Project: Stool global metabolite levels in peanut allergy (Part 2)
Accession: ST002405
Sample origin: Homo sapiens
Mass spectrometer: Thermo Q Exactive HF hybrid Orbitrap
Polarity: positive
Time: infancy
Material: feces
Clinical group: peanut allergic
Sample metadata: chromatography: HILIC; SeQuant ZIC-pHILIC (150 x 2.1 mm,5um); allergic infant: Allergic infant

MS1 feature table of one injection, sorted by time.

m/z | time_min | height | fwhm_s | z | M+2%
180.0871 | 12.12 | 2.5e5 | 8 | - | -
454.1917 | 12.12 | 1.9e5 | 10 | - | -
79.0438 | 12.12 | 1.9e5 | 8 | - | -
76.0521 | 12.12 | 1.6e5 | 15 | - | -
418.1540 | 12.12 | 1.5e5 | 9 | - | -
244.2024 | 12.12 | 1.4e5 | 9 | - | -
216.0640 | 12.14 | 2.6e5 | 16 | - | -
260.1256 | 12.14 | 1.9e5 | 10 | - | -
102.0556 | 12.14 | 1.8e5 | 16 | - | -
342.1415 | 12.14 | 1.7e5 | 18 | - | -
365.1076 | 12.14 | 1.7e5 | 32 | - | -
171.1495 | 12.14 | 1.7e5 | 10 | - | -
106.0699 | 12.14 | 1.6e5 | 13 | - | -
97.9920 | 12.14 | 1.5e5 | 22 | - | -
132.0658 | 12.14 | 1.5e5 | 19 | - | -
315.1788 | 12.14 | 1.5e5 | 9 | - | -
360.1483 | 12.16 | 7.8e5 | 29 | 1 | 13
176.0562 | 12.16 | 5.5e5 | 10 | - | -
252.1089 | 12.16 | 3.3e5 | 14 | - | -
216.0624 | 12.16 | 2.6e5 | 12 | - | -
315.1761 | 12.16 | 2.0e5 | 14 | - | -
206.1018 | 12.16 | 1.8e5 | 13 | - | -
86.0971 | 12.16 | 1.8e5 | 24 | - | -
212.1748 | 12.16 | 1.7e5 | 36 | - | -
110.0575 | 12.19 | 7.9e5 | 13 | - | -
175.1084 | 12.19 | 7.8e5 | 24 | - | -
310.1145 | 12.19 | 3.7e5 | 22 | - | -
285.1179 | 12.19 | 3.7e5 | 19 | 1 | -
252.1067 | 12.19 | 2.9e5 | 18 | 1 | -
291.1172 | 12.19 | 2.2e5 | 12 | - | -
367.1330 | 12.19 | 2.1e5 | 14 | - | -
281.1416 | 12.19 | 2.1e5 | 13 | - | -
220.1002 | 12.19 | 2.1e5 | 18 | - | -
275.1726 | 12.19 | 2.0e5 | 14 | - | -
291.1200 | 12.19 | 1.9e5 | 14 | - | -
506.2064 | 12.19 | 1.8e5 | 24 | 1 | -
189.1243 | 12.19 | 1.7e5 | 16 | - | -
238.0911 | 12.19 | 1.6e5 | 18 | - | -
146.0817 | 12.21 | 8.9e5 | 60 | - | -
343.1708 | 12.21 | 4.8e5 | 13 | 1 | -
276.1677 | 12.21 | 3.9e5 | 13 | - | -
130.0505 | 12.21 | 2.9e5 | 7 | - | -
206.1034 | 12.21 | 2.1e5 | 11 | - | -
346.2066 | 12.21 | 1.6e5 | 15 | - | -
171.1132 | 12.21 | 1.5e5 | 5 | - | -
165.0886 | 12.21 | 1.5e5 | 63 | - | -
272.1706 | 12.23 | 8.0e5 | 20 | 1 | -
139.0184 | 12.23 | 6.9e5 | 20 | - | -
343.1741 | 12.23 | 4.3e5 | 16 | 1 | -
285.1208 | 12.23 | 3.0e5 | 18 | - | -
275.1700 | 12.23 | 2.2e5 | 16 | - | -
238.0933 | 12.23 | 1.8e5 | 18 | - | -
250.1128 | 12.23 | 1.6e5 | 13 | - | -
276.1656 | 12.25 | 3.9e5 | 16 | - | -
176.1450 | 12.25 | 3.0e5 | 13 | - | -
265.1230 | 12.25 | 1.5e5 | 15 | - | -
381.1486 | 12.28 | 4.4e5 | 13 | 1 | -
178.0716 | 12.28 | 2.4e5 | 25 | - | -
213.0992 | 12.28 | 2.3e5 | 18 | - | -
259.1394 | 12.30 | 8.3e5 | 13 | 1 | -
294.1169 | 12.30 | 6.3e5 | 15 | 1 | -
113.0715 | 12.30 | 6.2e5 | 10 | - | -
291.1675 | 12.30 | 5.6e5 | 19 | 1 | -
198.0855 | 12.30 | 4.8e5 | 14 | - | -
177.1006 | 12.30 | 3.0e5 | 11 | - | -
305.1804 | 12.30 | 2.2e5 | 25 | - | -
305.1835 | 12.30 | 1.9e5 | 23 | - | -
272.0961 | 12.30 | 1.8e5 | 10 | - | -
265.1203 | 12.30 | 1.6e5 | 14 | - | -
302.1363 | 12.30 | 1.6e5 | 19 | - | -
376.2177 | 12.30 | 1.4e5 | 13 | - | -
259.1411 | 12.33 | 8.1e5 | 16 | 1 | -
294.1195 | 12.33 | 6.9e5 | 15 | 1 | -
245.1142 | 12.33 | 4.2e5 | 14 | 1 | -
102.1284 | 12.33 | 3.9e5 | 32 | - | -
400.1456 | 12.33 | 2.0e5 | 24 | - | -
112.0876 | 12.33 | 1.8e5 | 11 | - | -
291.1652 | 12.35 | 4.1e5 | 26 | 1 | -
245.1123 | 12.37 | 2.7e5 | 18 | - | -
302.1331 | 12.37 | 1.5e5 | 19 | - | -
373.1708 | 12.42 | 8.1e5 | 10 | 1 | -
160.0974 | 12.42 | 2.6e5 | 19 | - | -
201.1604 | 12.42 | 2.3e5 | 16 | - | -
189.0990 | 12.42 | 2.1e5 | 12 | - | -
272.1593 | 12.42 | 1.9e5 | 24 | 1 | -
177.1007 | 12.42 | 1.7e5 | 7 | - | -
411.1594 | 12.44 | 3.7e5 | 15 | 1 | -
118.1103 | 12.44 | 1.4e5 | 10 | - | -
192.0330 | 12.46 | 6.9e5 | 16 | - | -
373.1731 | 12.46 | 6.2e5 | 13 | 1 | -
902.2984 | 12.46 | 2.2e5 | 22 | 1 | -
272.1722 | 12.48 | 1.0e6 | 26 | 1 | -
360.1509 | 12.48 | 8.1e5 | 41 | 1 | -
345.1763 | 12.48 | 7.3e5 | 12 | 1 | -
235.0933 | 12.48 | 4.5e5 | 31 | - | -
411.1630 | 12.48 | 3.8e5 | 13 | 1 | -
245.0761 | 12.48 | 2.5e5 | 13 | 1 | -
272.1619 | 12.48 | 2.4e5 | 17 | 1 | -
284.1705 | 12.48 | 2.0e5 | 17 | - | -
332.1913 | 12.48 | 1.5e5 | 17 | - | -
347.1908 | 12.48 | 1.5e5 | 14 | - | -
262.1043 | 12.51 | 7.2e5 | 13 | 1 | -
280.1019 | 12.51 | 5.4e5 | 11 | - | -
262.1026 | 12.51 | 4.7e5 | 16 | 1 | -
185.0563 | 12.51 | 3.8e5 | 16 | - | -
166.0716 | 12.51 | 3.0e5 | 14 | - | -
282.1911 | 12.51 | 1.6e5 | 24 | - | -
190.0117 | 12.51 | 1.5e5 | 16 | - | -
151.5973 | 12.53 | 3.5e5 | 21 | 2 | -
245.0781 | 12.53 | 2.4e5 | 14 | 1 | -
284.1732 | 12.53 | 2.0e5 | 11 | - | -
217.0823 | 12.53 | 1.7e5 | 9 | - | -
266.0884 | 12.53 | 1.4e5 | 23 | - | -
280.1038 | 12.55 | 4.9e5 | 13 | 1 | -
491.2443 | 12.55 | 1.4e5 | 21 | 1 | -
213.0991 | 12.57 | 2.4e5 | 24 | - | -
262.1387 | 12.57 | 1.8e5 | 23 | - | -
86.0972 | 12.57 | 1.8e5 | 15 | - | -
282.1939 | 12.57 | 1.7e5 | 21 | - | -
127.5705 | 12.57 | 1.4e5 | 7 | - | -
191.0981 | 12.60 | 3.9e5 | 15 | 2 | -
334.1262 | 12.60 | 2.0e5 | 16 | - | -
351.2110 | 12.62 | 1.9e5 | 20 | 1 | -
209.1402 | 12.64 | 4.8e5 | 12 | - | -
315.1536 | 12.64 | 2.9e5 | 16 | 1 | -
213.0988 | 12.64 | 2.3e5 | 21 | - | -
171.1498 | 12.64 | 1.7e5 | 34 | - | -
216.0991 | 12.64 | 1.5e5 | 12 | - | -
98.0607 | 12.66 | 6.1e5 | 13 | - | -
267.1715 | 12.66 | 3.2e5 | 25 | 1 | -
315.1566 | 12.66 | 3.2e5 | 13 | 1 | -
351.2143 | 12.66 | 2.8e5 | 15 | 1 | -
406.2209 | 12.66 | 2.2e5 | 18 | 1 | -
262.1411 | 12.66 | 2.0e5 | 21 | 1 | -
206.0666 | 12.66 | 1.8e5 | 8 | - | -
334.1228 | 12.66 | 1.7e5 | 17 | - | -
180.0444 | 12.66 | 1.6e5 | 6 | - | -
246.1569 | 12.68 | 5.3e5 | 7 | - | -
397.1476 | 12.68 | 4.1e5 | 16 | 1 | -
245.1682 | 12.68 | 3.4e5 | 24 | 1 | -
209.1405 | 12.68 | 3.4e5 | 7 | 1 | -
267.1695 | 12.68 | 3.0e5 | 28 | 1 | -
259.1474 | 12.68 | 3.0e5 | 15 | 1 | -
406.2164 | 12.68 | 2.1e5 | 21 | 1 | -
127.5705 | 12.68 | 2.0e5 | 8 | - | -
114.1031 | 12.68 | 1.9e5 | 15 | - | -
434.2231 | 12.70 | 4.3e5 | 17 | 1 | -
277.1406 | 12.70 | 3.7e5 | 14 | 1 | -
187.0719 | 12.70 | 2.7e5 | 14 | - | -
135.1021 | 12.70 | 2.4e5 | 47 | - | -
144.0660 | 12.73 | 7.1e5 | 26 | 1 | -
277.1384 | 12.73 | 4.0e5 | 14 | 1 | -
321.1643 | 12.73 | 3.7e5 | 16 | 1 | -
150.0767 | 12.73 | 2.1e5 | 68 | - | -
287.1530 | 12.73 | 1.6e5 | 17 | - | -
303.1762 | 12.75 | 1.4e5 | 17 | - | -
321.1672 | 12.79 | 3.4e5 | 17 | 1 | -
230.0766 | 12.79 | 2.1e5 | 10 | - | -
348.1435 | 12.79 | 1.9e5 | 15 | - | -
174.1688 | 12.79 | 1.4e5 | 21 | - | -
367.1363 | 12.81 | 4.9e5 | 15 | 1 | -
214.0903 | 12.81 | 1.5e5 | 59 | - | -
275.1718 | 12.83 | 6.8e5 | 13 | 1 | -
367.1334 | 12.83 | 4.1e5 | 17 | 1 | -
219.1091 | 12.83 | 2.3e5 | 11 | - | -
273.1378 | 12.83 | 2.1e5 | 15 | 1 | -
348.1404 | 12.83 | 1.8e5 | 16 | - | -
205.1007 | 12.83 | 1.5e5 | 9 | - | -
88.0764 | 12.85 | 3.5e5 | 26 | - | -
74.0609 | 12.85 | 2.3e5 | 36 | - | -
492.1903 | 12.85 | 1.6e5 | 29 | 1 | -
230.1870 | 12.87 | 3.4e5 | 11 | - | -
190.1191 | 12.87 | 2.5e5 | 12 | - | -
180.0453 | 12.87 | 1.7e5 | 20 | - | -
261.1436 | 12.87 | 1.4e5 | 18 | - | -
372.1880 | 12.90 | 9.3e5 | 16 | 1 | -
261.1456 | 12.90 | 1.6e5 | 16 | - | -
205.0828 | 12.90 | 1.6e5 | 5 | - | -
170.1656 | 12.95 | 6.5e5 | 51 | - | -
278.0997 | 12.97 | 1.6e5 | 18 | - | -
106.0869 | 12.99 | 2.9e5 | 19 | - | -
230.0779 | 12.99 | 2.9e5 | 17 | - | -
248.0881 | 13.01 | 3.1e5 | 15 | - | -
242.1854 | 13.01 | 1.6e5 | 40 | - | -
289.1605 | 13.06 | 1.6e5 | 19 | - | -
248.0888 | 13.08 | 2.1e5 | 8 | - | -
351.1746 | 13.08 | 1.9e5 | 16 | 1 | -
289.1633 | 13.08 | 1.6e5 | 16 | - | -
146.1543 | 13.10 | 1.0e6 | 17 | 1 | -
262.1042 | 13.10 | 7.6e5 | 12 | 1 | -
351.1780 | 13.10 | 2.1e5 | 17 | 1 | -
301.1511 | 13.12 | 1.0e6 | 13 | 1 | -
397.1442 | 13.12 | 3.8e5 | 21 | - | -
426.1641 | 13.15 | 2.2e5 | 12 | - | -
135.1021 | 13.17 | 2.3e5 | 26 | - | -
289.1519 | 13.23 | 2.7e5 | 8 | - | -
692.2618 | 13.23 | 2.5e5 | 24 | 1 | 8
304.1880 | 13.23 | 2.0e5 | 16 | 1 | -
290.1471 | 13.23 | 1.4e5 | 15 | - | -
223.6163 | 13.25 | 9.3e5 | 13 | - | -
258.1453 | 13.25 | 2.1e5 | 21 | - | -
446.2229 | 13.25 | 1.5e5 | 20 | - | -
304.1856 | 13.27 | 1.8e5 | 13 | 1 | -
214.6110 | 13.27 | 1.7e5 | 12 | - | -
446.2271 | 13.27 | 1.7e5 | 20 | 1 | -
343.1710 | 13.27 | 1.6e5 | 16 | - | -
293.1331 | 13.27 | 1.4e5 | 17 | - | -
293.1357 | 13.29 | 1.6e5 | 17 | - | -
146.1180 | 13.29 | 1.5e5 | 46 | - | -
304.1616 | 13.32 | 4.3e5 | 12 | 1 | -
263.1603 | 13.32 | 2.0e5 | 41 | - | -
194.0665 | 13.34 | 2.7e5 | 16 | - | -
410.2156 | 13.34 | 1.5e5 | 19 | 1 | -
304.1626 | 13.36 | 3.4e5 | 8 | 1 | -
116.1075 | 13.36 | 2.4e5 | 19 | - | -
410.2118 | 13.36 | 1.9e5 | 17 | 1 | -
217.0324 | 13.38 | 9.3e5 | 37 | 1 | -
424.1908 | 13.38 | 2.3e5 | 15 | 1 | -
242.1868 | 13.41 | 4.1e5 | 28 | - | -
424.1947 | 13.41 | 2.1e5 | 15 | 1 | -
345.1755 | 13.41 | 1.6e5 | 16 | 1 | -
205.0824 | 13.43 | 4.7e5 | 12 | - | -
263.1612 | 13.43 | 2.4e5 | 16 | - | -
331.1597 | 13.43 | 1.8e5 | 15 | - | -
280.1574 | 13.43 | 1.6e5 | 21 | - | -
487.2130 | 13.43 | 1.4e5 | 13 | 1 | -
347.2278 | 13.45 | 4.2e5 | 15 | 1 | -
112.0875 | 13.45 | 2.1e5 | 30 | - | -
345.1785 | 13.45 | 1.8e5 | 15 | 1 | -
267.1555 | 13.45 | 1.8e5 | 20 | - | -
277.1579 | 13.45 | 1.6e5 | 21 | - | -
347.2302 | 13.48 | 4.3e5 | 15 | - | -
522.2058 | 13.48 | 2.9e5 | 33 | - | -
223.0752 | 13.48 | 2.2e5 | 15 | - | -
331.1628 | 13.48 | 1.8e5 | 16 | - | -
267.1575 | 13.48 | 1.6e5 | 22 | - | -
142.1231 | 13.50 | 5.2e5 | 44 | - | -
204.0507 | 13.50 | 5.0e5 | 13 | 1 | -
244.1299 | 13.50 | 2.3e5 | 12 | - | -
233.1497 | 13.50 | 2.3e5 | 8 | - | -
404.2121 | 13.50 | 1.6e5 | 27 | - | -
203.0531 | 13.50 | 1.5e5 | 17 | - | -
471.2209 | 13.52 | 2.1e5 | 17 | 1 | -
147.1133 | 13.54 | 3.0e5 | 26 | - | -
471.2167 | 13.54 | 2.0e5 | 20 | 1 | -
166.0867 | 13.54 | 1.7e5 | 112 | - | -
233.1504 | 13.54 | 1.5e5 | 17 | - | -
438.2065 | 13.56 | 3.0e5 | 14 | 1 | -
236.1843 | 13.56 | 2.9e5 | 40 | - | -
522.2014 | 13.56 | 2.5e5 | 37 | 1 | -
438.2102 | 13.58 | 2.3e5 | 17 | 1 | -
286.1770 | 13.60 | 1.7e5 | 15 | 1 | -
404.2162 | 13.60 | 1.5e5 | 30 | - | -
286.1751 | 13.63 | 1.9e5 | 14 | 1 | -
249.1454 | 13.63 | 1.5e5 | 14 | - | -
466.2124 | 13.63 | 1.5e5 | 15 | 1 | -
148.1335 | 13.73 | 5.9e5 | 20 | 1 | -
354.1380 | 13.73 | 3.4e5 | 15 | 1 | -
159.1131 | 13.73 | 1.7e5 | 18 | - | -
354.1408 | 13.75 | 3.5e5 | 15 | 1 | -
159.1850 | 13.75 | 1.5e5 | 25 | - | -
386.1765 | 13.75 | 1.5e5 | 14 | - | -
272.1356 | 13.77 | 4.4e5 | 14 | 1 | -
320.1631 | 13.77 | 1.9e5 | 14 | 1 | -
680.2250 | 13.79 | 3.9e5 | 24 | 1 | -
290.1719 | 13.79 | 2.6e5 | 23 | 1 | -
301.1518 | 13.79 | 2.1e5 | 11 | 1 | -
334.1235 | 13.81 | 4.2e5 | 7 | 1 | -
290.1699 | 13.81 | 2.6e5 | 25 | 1 | -
159.1130 | 13.88 | 2.0e5 | 16 | - | -
86.0971 | 13.90 | 6.2e5 | 30 | - | -
144.9826 | 13.90 | 4.9e5 | 94 | - | -
334.1249 | 13.90 | 3.9e5 | 18 | 1 | -
247.1410 | 13.90 | 2.5e5 | 6 | - | -
366.1853 | 13.90 | 1.6e5 | 20 | 1 | -
148.0972 | 13.94 | 3.4e5 | 44 | - | -
123.1003 | 13.94 | 2.1e5 | 27 | - | -
366.1886 | 13.94 | 1.9e5 | 18 | 1 | -
234.0771 | 13.94 | 1.7e5 | 42 | - | -
171.1132 | 13.96 | 4.0e5 | 129 | - | -
396.1995 | 14.00 | 2.4e5 | 18 | 1 | -
219.1345 | 14.00 | 1.9e5 | 5 | - | -
277.1022 | 14.02 | 3.1e5 | 10 | 1 | -
97.9920 | 14.02 | 3.1e5 | 65 | - | -
396.1959 | 14.02 | 2.7e5 | 18 | - | -
295.1504 | 14.05 | 5.5e5 | 29 | 1 | -
146.0816 | 14.05 | 3.3e5 | 35 | - | -
327.0812 | 14.05 | 2.7e5 | 13 | 1 | -
277.1041 | 14.05 | 2.5e5 | 13 | 1 | -
327.0785 | 14.05 | 2.4e5 | 16 | 1 | -
277.1496 | 14.05 | 2.1e5 | 14 | 1 | -
133.0976 | 14.05 | 2.1e5 | 24 | - | -
329.1553 | 14.07 | 2.3e5 | 14 | - | -
277.1518 | 14.07 | 2.2e5 | 13 | 1 | -
309.1643 | 14.09 | 2.1e5 | 13 | - | -
337.1703 | 14.09 | 2.0e5 | 19 | - | -
114.0918 | 14.11 | 8.4e5 | 94 | - | -
329.1580 | 14.11 | 2.5e5 | 16 | 1 | 27
307.1511 | 14.11 | 2.3e5 | 13 | 1 | -
132.1387 | 14.13 | 4.1e5 | 15 | 1 | -
263.0876 | 14.13 | 3.7e5 | 13 | - | -
213.0986 | 14.13 | 3.5e5 | 128 | - | -
337.1731 | 14.13 | 2.3e5 | 15 | - | -
307.1485 | 14.13 | 1.9e5 | 18 | 1 | -
234.0779 | 14.15 | 1.6e5 | 27 | - | -
247.1853 | 14.20 | 3.4e5 | 12 | - | -
74.0972 | 14.20 | 1.8e5 | 117 | - | -
144.9826 | 14.22 | 4.0e5 | 18 | - | -
377.1288 | 14.27 | 2.5e5 | 16 | 1 | -
152.1286 | 14.27 | 1.4e5 | 41 | - | -
423.2064 | 14.27 | 1.4e5 | 13 | - | -
309.1646 | 14.29 | 6.5e5 | 18 | 1 | -
309.1663 | 14.33 | 7.5e5 | 16 | - | -
204.0872 | 14.33 | 1.6e5 | 23 | - | -
212.1965 | 14.35 | 5.7e5 | 6 | - | -
180.0448 | 14.38 | 2.6e5 | 46 | - | -
135.1019 | 14.42 | 3.2e5 | 12 | - | -
234.1078 | 14.42 | 2.1e5 | 13 | - | -
238.0374 | 14.44 | 1.8e5 | 11 | - | -
214.1463 | 14.46 | 6.5e5 | 29 | - | -
128.0711 | 14.46 | 1.5e5 | 48 | - | -
211.4074 | 14.48 | 1.9e5 | 33 | - | -
305.1434 | 14.48 | 1.4e5 | 13 | - | -
145.1647 | 14.50 | 4.7e5 | 14 | - | -
860.2881 | 14.50 | 4.0e5 | 21 | 1 | -
423.2289 | 14.50 | 2.4e5 | 27 | 1 | -
125.0711 | 14.50 | 1.8e5 | 30 | - | -
212.0274 | 14.50 | 1.5e5 | 25 | - | -
144.9827 | 14.52 | 3.5e5 | 17 | - | -
262.1406 | 14.52 | 3.3e5 | 6 | - | -
423.2252 | 14.52 | 2.5e5 | 34 | 1 | -
120.0661 | 14.52 | 1.7e5 | 17 | - | -
204.0871 | 14.52 | 1.5e5 | 10 | - | -
145.1028 | 14.57 | 5.9e5 | 8 | 1 | -
70.0657 | 14.57 | 3.7e5 | 31 | - | -
70.0650 | 14.57 | 2.6e5 | 32 | - | -
256.1300 | 14.57 | 1.7e5 | 22 | - | -
191.1030 | 14.59 | 1.0e6 | 14 | 1 | -
145.1017 | 14.59 | 5.8e5 | 17 | 1 | -
145.1653 | 14.59 | 5.8e5 | 8 | - | -
125.0709 | 14.59 | 2.1e5 | 18 | - | -
152.1285 | 14.59 | 2.0e5 | 27 | - | -
262.1388 | 14.61 | 3.9e5 | 16 | - | -
163.1332 | 14.61 | 1.9e5 | 18 | - | -
212.8756 | 14.61 | 1.8e5 | 13 | - | -
226.9654 | 14.61 | 1.6e5 | 30 | - | -
225.3494 | 14.61 | 1.6e5 | 22 | - | -
155.1185 | 14.61 | 1.6e5 | 8 | - | -
145.1647 | 14.63 | 5.9e5 | 14 | - | -
97.9919 | 14.63 | 3.6e5 | 34 | - | -
135.1020 | 14.63 | 3.6e5 | 8 | - | -
129.1110 | 14.63 | 2.5e5 | 19 | - | -
256.1280 | 14.63 | 2.1e5 | 27 | - | -
305.1468 | 14.63 | 2.0e5 | 16 | - | -
84.0813 | 14.63 | 1.7e5 | 22 | - | -
277.1021 | 14.65 | 1.0e6 | 16 | 1 | -
72.0815 | 14.65 | 7.6e5 | 29 | - | -
145.1025 | 14.65 | 5.9e5 | 9 | - | -
236.1839 | 14.65 | 4.9e5 | 44 | - | -
171.1496 | 14.65 | 2.3e5 | 148 | - | -
116.0710 | 14.65 | 2.3e5 | 29 | - | -
323.1432 | 14.65 | 1.9e5 | 18 | - | -
167.1183 | 14.65 | 1.6e5 | 11 | - | -
128.0711 | 14.65 | 1.6e5 | 26 | - | -
212.1078 | 14.65 | 1.5e5 | 23 | - | -
100.1127 | 14.65 | 1.4e5 | 7 | - | -
277.1038 | 14.68 | 1.0e6 | 14 | 1 | -
90.0918 | 14.68 | 6.9e5 | 5 | - | -
300.3418 | 14.68 | 5.7e5 | 10 | - | -
234.1214 | 14.68 | 4.3e5 | 24 | - | -
122.0968 | 14.68 | 3.1e5 | 25 | - | -
323.1465 | 14.68 | 1.7e5 | 19 | - | -
212.1719 | 14.68 | 1.5e5 | 19 | - | -
248.1377 | 14.70 | 2.0e5 | 18 | - | -
166.0866 | 14.70 | 1.9e5 | 19 | - | -
242.6410 | 14.70 | 1.7e5 | 13 | - | -
248.0763 | 14.72 | 9.7e5 | 14 | 1 | -
212.0850 | 14.72 | 8.0e5 | 11 | - | -
226.0951 | 14.72 | 7.9e5 | 9 | 1 | -
190.1210 | 14.72 | 2.5e5 | 22 | - | -
437.2411 | 14.72 | 1.8e5 | 25 | - | -
280.1574 | 14.72 | 1.6e5 | 25 | - | -
81.0535 | 14.72 | 1.6e5 | 19 | - | -
276.1546 | 14.74 | 2.1e5 | 14 | - | -
248.1360 | 14.74 | 2.0e5 | 25 | - | -
88.0762 | 14.74 | 2.0e5 | 23 | - | -
84.0813 | 14.74 | 1.6e5 | 10 | - | -
248.0771 | 14.76 | 9.5e5 | 17 | - | -
226.2180 | 14.76 | 7.8e5 | 11 | - | -
374.1177 | 14.76 | 2.8e5 | 14 | - | -
88.0765 | 14.76 | 2.3e5 | 25 | - | -
263.0870 | 14.76 | 2.1e5 | 19 | - | -
136.0972 | 14.76 | 2.0e5 | 9 | - | -
212.1957 | 14.78 | 7.6e5 | 19 | - | -
169.0974 | 14.78 | 1.7e5 | 30 | - | -
227.1531 | 14.80 | 1.0e6 | 7 | - | -
260.1543 | 14.80 | 1.5e5 | 24 | - | -
217.1553 | 14.80 | 1.5e5 | 10 | - | -
228.1621 | 14.82 | 4.3e5 | 9 | - | -
187.1444 | 14.82 | 3.1e5 | 27 | - | -
